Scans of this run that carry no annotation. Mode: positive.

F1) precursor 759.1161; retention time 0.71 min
mass  Abund
622.0280  100.0
121.0651  44.6
138.0904  22.8
623.0303  13.5
139.0930  4.8
540.0071  4.6
624.0362  4.4

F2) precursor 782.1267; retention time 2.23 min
mass  Abund
144.0807  100.0
161.1079  18.2
622.0287  15.0
145.0848  9.7
162.1130  3.4
623.0352  3.3

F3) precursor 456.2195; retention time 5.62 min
mass  Abund
196.0868  100.0
313.1456  94.9
144.0805  86.2
456.2190  64.4
339.1599  23.3
197.0894  17.6
314.1483  16.5
184.0858  11.4
327.1591  7.5
145.0807  6.8
340.1627  6.2
157.0768  5.8
209.0800  5.7
300.1480  4.3
113.0607  3.6
155.0630  3.4
130.0632  3.4
237.1098  3.3

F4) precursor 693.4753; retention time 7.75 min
mass  Abund
693.4764  100.0
123.0408  3.0
209.0814  2.7
223.0968  2.6
393.1917  2.2
237.1083  2.2
181.0839  1.9

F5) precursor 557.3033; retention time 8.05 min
mass  Abund
557.3054  100.0
263.0153  34.2
512.2857  13.9
404.3114  12.7
181.0826  7.6
195.1026  7.2
123.0411  7.0
265.0066  6.3
283.1135  6.1
137.0613  6.0
513.2801  5.9
197.0780  5.8
193.0828  5.2
295.1496  5.1
179.1069  4.7
121.0997  4.6
436.2874  4.5
141.9927  4.5
470.2746  4.1

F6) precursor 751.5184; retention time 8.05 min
mass  Abund
751.5176  100.0
123.0414  4.1
209.0783  3.2
449.3257  3.0
177.0930  3.0
414.3029  2.6
241.0317  2.5
235.1301  2.4
235.0957  2.3

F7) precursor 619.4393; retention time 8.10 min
mass  Abund
619.4383  100.0
540.0063  11.8
558.0178  4.2
477.9889  3.7
475.9909  3.0
393.9720  2.8
455.9841  1.7
415.9689  1.4
413.9738  1.2
331.9581  1.2
125.9903  1.0
290.9255  1.0
123.0404  0.8
311.9491  0.8
335.1978  0.7
411.9836  0.7
327.1374  0.7
289.9507  0.6
329.9498  0.6
437.2330  0.6
617.4080  0.6
204.9788  0.6
237.1104  0.6
351.9641  0.6
371.9695  0.6
441.4112  0.6
292.9202  0.6
332.9279  0.6
395.9728  0.5
541.0214  0.5
352.9485  0.5
186.9614  0.5
197.0806  0.5

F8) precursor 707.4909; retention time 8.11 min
mass  Abund
707.4906  100.0
664.5091  5.7
123.0433  3.5
267.1216  1.7
271.1163  1.6
665.5043  1.5
705.3376  1.5
323.1479  1.5
388.2031  1.5

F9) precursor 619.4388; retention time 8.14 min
mass  Abund
619.4394  100.0
540.0061  10.6
477.9873  4.7
558.0170  3.6
475.9907  2.9
455.9830  2.3
393.9699  2.3
541.0095  1.9
331.9534  1.3
413.9684  1.3
373.9695  1.1
211.0913  1.0
123.0425  0.9
415.9763  0.9
289.9419  0.9
290.9284  0.8
457.9794  0.8
209.0779  0.7
477.0020  0.7
269.9439  0.6
496.0107  0.6
416.9563  0.6
312.1483  0.6
395.9670  0.6
285.1273  0.5

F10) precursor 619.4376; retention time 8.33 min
mass  Abund
540.0084  100.0
619.4450  92.1
558.0176  42.7
477.9886  34.4
475.9949  22.5
393.9693  22.1
455.9859  21.9
331.9556  15.5
415.9741  14.5
413.9803  11.1
541.0071  9.8
291.9392  8.2
289.9414  6.5
351.9519  5.9
496.0002  5.8
123.0427  5.3
352.9381  4.9
617.4011  4.9
213.0703  4.6
373.9690  4.5
239.1268  4.3
311.9464  4.3

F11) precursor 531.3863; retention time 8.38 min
mass  Abund
531.3878  100.0
122.0262  10.2
123.0398  7.5
241.0323  6.0
120.0118  4.8
123.0810  4.3
379.1655  2.8
193.0854  2.6
197.0784  2.6
235.1014  2.5

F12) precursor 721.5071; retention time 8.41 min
mass  Abund
721.5077  100.0
181.0836  3.1
281.1453  2.8
123.0816  2.4

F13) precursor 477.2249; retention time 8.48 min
mass  Abund
279.0625  100.0
477.2258  65.1
280.0642  16.5
171.0056  6.4
111.1157  5.3
389.1689  4.8
475.3402  3.0
133.0856  2.5
390.1730  2.3
99.0445  2.1
281.0706  1.6
172.0074  1.4
154.0442  1.3
194.0677  1.3
149.0961  1.3
199.1675  1.2
474.3362  1.2

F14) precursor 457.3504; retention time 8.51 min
mass  Abund
457.3504  100.0
91.0542  13.5
111.1158  5.7
149.0232  2.0
114.0565  1.7
178.0710  1.7
160.0599  1.6
92.0571  1.4
209.0808  1.1
197.0797  1.0
123.0416  0.9
137.0577  0.9
151.0777  0.7
131.0872  0.6

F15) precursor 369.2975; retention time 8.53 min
mass  Abund
369.2970  100.0
113.0605  6.5
121.0631  6.3
237.1085  6.3
209.0782  5.9
181.0873  4.6
144.0823  4.3
210.0895  4.2

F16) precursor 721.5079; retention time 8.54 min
mass  Abund
721.5079  100.0
123.0421  8.0
385.1848  3.9
267.1243  3.8
164.0855  3.5
195.0950  3.5
295.1503  3.4

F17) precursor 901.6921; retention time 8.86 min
mass  Abund
166.0531  100.0
396.3478  80.8
460.3462  80.4
464.3352  43.0
461.3497  25.2
397.3510  19.6
442.3357  9.1
167.0560  6.9
465.3379  6.6
462.3490  6.2
148.0604  6.1
149.0266  5.0
168.0488  4.9
144.0652  4.5
162.0761  3.8
350.3403  3.4
443.3469  2.9
398.3532  2.7
463.3502  2.3
130.0508  2.2
75.0265  1.8
478.3509  1.5
456.3693  1.5
182.0811  1.1
131.0148  1.1
457.3720  1.0

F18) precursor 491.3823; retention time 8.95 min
mass  Abund
491.3822  100.0
488.3669  29.7
197.0895  18.4
151.0861  15.3
152.0682  13.2
489.3504  9.9
154.0489  5.6
123.0787  5.6
249.1152  5.0
200.0548  4.4
198.0893  3.8
431.3432  3.8

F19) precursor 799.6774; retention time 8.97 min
mass  Abund
106.0498  100.0
400.3434  50.2
401.3463  14.9
382.3318  5.4
295.2999  4.9
88.0386  4.5
107.0531  4.1
383.3250  2.9
384.3471  2.8
120.0648  2.3
109.1006  1.8
385.1845  1.3
123.0386  1.3
95.0863  1.2
123.1171  1.2
402.3512  1.2
111.1178  1.1
151.1476  1.1
296.3022  1.0

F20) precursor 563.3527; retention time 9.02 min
mass  Abund
269.0598  100.0
223.0542  47.5
252.0332  24.2
206.0269  16.3
270.0627  14.5
210.0225  6.7
224.0555  6.1
561.3980  5.8
271.0579  4.4
253.0356  3.8
234.0229  3.5
225.0499  2.8
195.0356  2.4
207.0276  2.1
164.0160  1.6
181.0422  1.6
233.0386  1.4
194.0289  1.1
251.0492  1.0

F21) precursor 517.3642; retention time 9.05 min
mass  Abund
517.3710  100.0
223.0700  51.7
177.0653  34.3
160.0393  23.4
160.0584  11.5
206.0468  10.1
224.0788  10.1
237.1082  7.8
220.0777  7.7
202.0703  7.4
515.3148  6.7
515.3624  6.4
208.0638  6.2
123.0415  5.8
188.0347  5.4
251.1253  5.2
191.0384  5.1
178.0321  4.8
197.0843  4.5
271.1165  4.5
459.3473  4.5
181.0801  4.2
268.1265  4.1
385.1874  4.1
255.1155  4.0
132.0448  3.8
138.0608  3.8

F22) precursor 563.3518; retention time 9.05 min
mass  Abund
561.3979  100.0
269.0606  67.5
223.0522  21.9
252.0321  20.1
270.0633  10.7
206.0247  9.7
307.1540  8.9
561.3323  8.0
197.0808  8.0
560.4476  7.6
123.1151  7.3
295.1533  7.1
210.0224  6.2
313.1634  5.8
235.1294  5.5
123.0403  5.3
293.1315  5.2
267.1261  5.1
121.0627  4.8

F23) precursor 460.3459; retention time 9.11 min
mass  Abund
396.3470  100.0
457.3484  82.8
458.3511  49.2
166.0537  37.9
123.0410  22.6
414.2993  22.0
397.3476  21.8
350.3385  15.9
149.0273  14.5
415.2960  10.4
75.0267  8.2
136.0761  8.0
255.1168  7.7
460.3465  7.5
95.0862  7.1
183.0617  7.1
396.2878  6.1
179.0666  5.6
153.0535  5.5
102.0555  5.3

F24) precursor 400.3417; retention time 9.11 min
mass  Abund
106.0491  100.0
144.0795  69.1
197.0785  35.0

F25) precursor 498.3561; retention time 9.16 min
mass  Abund
498.3590  100.0
179.0678  17.6
223.0977  14.6
123.0403  12.5
137.0548  11.9
204.0624  11.8
235.1310  10.6
239.1272  9.9
168.0280  8.6
183.0674  8.5
209.0809  7.9
253.1392  7.3
237.1114  7.2
277.1410  7.0
295.1205  6.5
309.1337  6.2
163.0707  6.0
177.0895  6.0
181.0844  6.0
451.3417  6.0
211.0911  5.9
235.0909  5.9
197.0791  5.8
253.1057  5.6
86.0610  5.6
295.1584  5.3
121.1007  5.3

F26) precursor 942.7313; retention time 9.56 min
mass  Abund
205.0970  100.0
188.0706  61.8
499.3889  51.3
159.0915  27.9
500.3927  17.9
150.0579  16.1
206.1008  11.1
453.3833  10.7
189.0732  7.1
444.3506  6.6
481.3779  4.5
454.3893  3.8
130.0645  3.6
501.3984  3.6
160.0948  2.8
104.0522  2.7
445.3539  2.3
396.3466  2.2
187.0862  1.8
146.0599  1.8
482.3803  1.5
133.0305  1.1
207.1009  1.0

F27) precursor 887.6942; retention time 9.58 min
mass  Abund
150.0582  100.0
444.3513  35.9
104.0526  17.5
396.3479  17.0
445.3547  10.1
133.0316  9.1
151.0606  6.1
397.3504  4.5
152.0544  4.3
426.3408  2.7
398.3464  2.6
446.3519  2.5
105.0554  1.1

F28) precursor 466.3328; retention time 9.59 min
mass  Abund
466.3336  100.0
172.0401  12.5
237.1117  5.2
123.0425  4.0
223.0914  3.6
405.2638  2.9
463.2247  2.8
251.0857  2.8
121.0621  2.4
123.0810  2.4
293.1323  2.3
293.1708  2.1
193.0871  2.0
419.3365  1.9
407.2540  1.9
418.3182  1.9
155.0135  1.9
281.0966  1.7
363.1794  1.7
126.0328  1.7
209.0780  1.7

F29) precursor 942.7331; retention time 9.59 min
mass  Abund
205.0976  100.0
188.0707  61.1
499.3898  48.3
159.0919  30.1
150.0579  19.6
500.3941  14.1
206.0996  11.1
453.3862  9.0
444.3517  7.3
189.0725  6.8
481.3798  4.1
396.3478  3.9
454.3870  3.6
501.3970  3.0
445.3553  2.9
160.0967  2.6
130.0637  2.5
104.0524  2.3
146.0634  2.2
456.2850  2.1
237.1076  1.8
190.0494  1.7
209.0774  1.7
482.3886  1.5
474.2946  1.3
503.4135  1.3
123.0402  1.3
133.0295  1.3
187.0879  1.2
497.2314  1.2
152.0543  1.0
211.0953  1.0
499.2289  1.0

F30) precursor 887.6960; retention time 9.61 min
mass  Abund
150.0582  100.0
104.0533  26.8
444.3523  23.5
396.3466  15.5
133.0328  10.1
151.0614  8.2
445.3563  5.7
397.3478  4.8
193.0839  3.4
152.0556  2.9
446.3467  2.5
237.1140  2.4
197.0787  2.1
426.3456  2.1
181.0845  2.0
295.2981  2.0
323.1433  1.8
211.0960  1.8
137.0571  1.8
488.3232  1.7
309.1344  1.5
398.3514  1.4
321.1703  1.4
205.0858  1.4
467.2331  1.4
469.2389  1.4
885.7713  1.4
365.2303  1.3
379.2115  1.3
437.2213  1.3
148.0637  1.2
253.1046  1.2
102.0545  1.2

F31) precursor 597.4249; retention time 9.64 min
mass  Abund
597.4251  100.0
257.1274  18.4
303.1311  10.5
258.1135  6.2
123.0415  3.1
456.3438  2.6
209.0760  2.2
221.1160  2.2
137.0591  2.1
295.1487  1.9
553.4392  1.9
293.1391  1.9
304.1308  1.8
193.0851  1.7
237.1080  1.7
454.3333  1.7
489.3694  1.7
197.0796  1.6
351.1769  1.6
195.0994  1.5
432.3468  1.3
251.1255  1.3
279.1223  1.2
181.0868  1.2
123.0779  1.2
335.2263  1.2
325.1606  1.2
235.1307  1.2
179.0668  1.1
353.1838  1.1
293.1726  1.1
323.1490  1.1
259.1225  1.1
286.1077  1.1
595.3800  1.1
122.0318  1.0

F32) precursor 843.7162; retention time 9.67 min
mass  Abund
432.3452  100.0
434.3605  80.2
433.3488  29.5
435.3640  19.4
436.3682  2.1

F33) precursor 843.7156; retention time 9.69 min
mass  Abund
432.3455  100.0
433.3489  29.8
434.3600  27.7
435.3642  6.5
410.3634  1.2

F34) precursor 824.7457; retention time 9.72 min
mass  Abund
411.3670  100.0
116.0704  84.4
410.3636  74.1
412.3708  49.9
117.0735  17.7
413.3722  8.0
118.0751  3.1
365.3607  1.7
364.3582  1.3

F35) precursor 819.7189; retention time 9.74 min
mass  Abund
410.3634  100.0
116.0703  51.1
411.3669  28.2
412.3700  4.5
117.0736  2.8
364.3582  1.9

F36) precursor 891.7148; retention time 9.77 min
mass  Abund
432.3448  100.0
482.3596  45.5
433.3480  26.9
483.3647  13.4
434.3540  5.9
484.3669  3.2
166.0869  2.5
435.3599  1.2

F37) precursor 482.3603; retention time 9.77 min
mass  Abund
482.3610  100.0
188.0674  17.8
123.0404  5.1
309.1319  2.3
237.1083  2.2
223.0985  2.1
251.1243  1.9
181.0830  1.9
142.0618  1.8
189.0707  1.7
295.1563  1.6
209.0795  1.6
365.1904  1.5
193.0836  1.5
197.0817  1.4
221.0774  1.3
221.1196  1.3
233.1188  1.3
438.3634  1.2
125.0197  1.2
89.0575  1.2
437.3570  1.1
311.1493  1.1
249.1148  1.1
253.1017  1.1

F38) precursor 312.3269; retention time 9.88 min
mass  Abund
312.3258  100.0
95.0846  12.8
177.0936  5.2

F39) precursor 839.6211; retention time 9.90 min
mass  Abund
126.0214  100.0
420.3143  38.1
421.3178  12.1
128.0181  4.4
464.2782  3.1
127.0258  2.5
422.3158  2.1
295.2989  1.4
109.0990  1.3
81.0711  1.2
397.1782  1.1
108.0113  1.1
123.1173  1.0
97.1019  1.0

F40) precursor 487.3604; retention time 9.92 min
mass  Abund
487.3610  100.0
485.3947  4.0
123.0409  3.8
484.3706  2.4
197.0767  2.2
255.1195  2.0
139.0779  1.5
209.0753  1.4
211.0952  1.4
137.0572  1.4
293.1818  1.3
181.0832  1.3
203.1407  1.2
485.3354  1.2
109.0995  1.2
121.0611  1.2
223.0916  1.1
239.0867  1.1
251.1355  1.1
195.0998  1.1
97.0624  1.1
179.0706  1.1
357.1541  1.1
130.0612  1.0
485.2669  1.0
295.1143  1.0

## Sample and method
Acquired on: maXis
Material: synthetic N-acyl amide mixture from C20:0 fatty acid
Run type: standard
Method: LC-MS/MS positive mode, maXis Q-ToF
Project: Synthetic mixtures of acyl amides
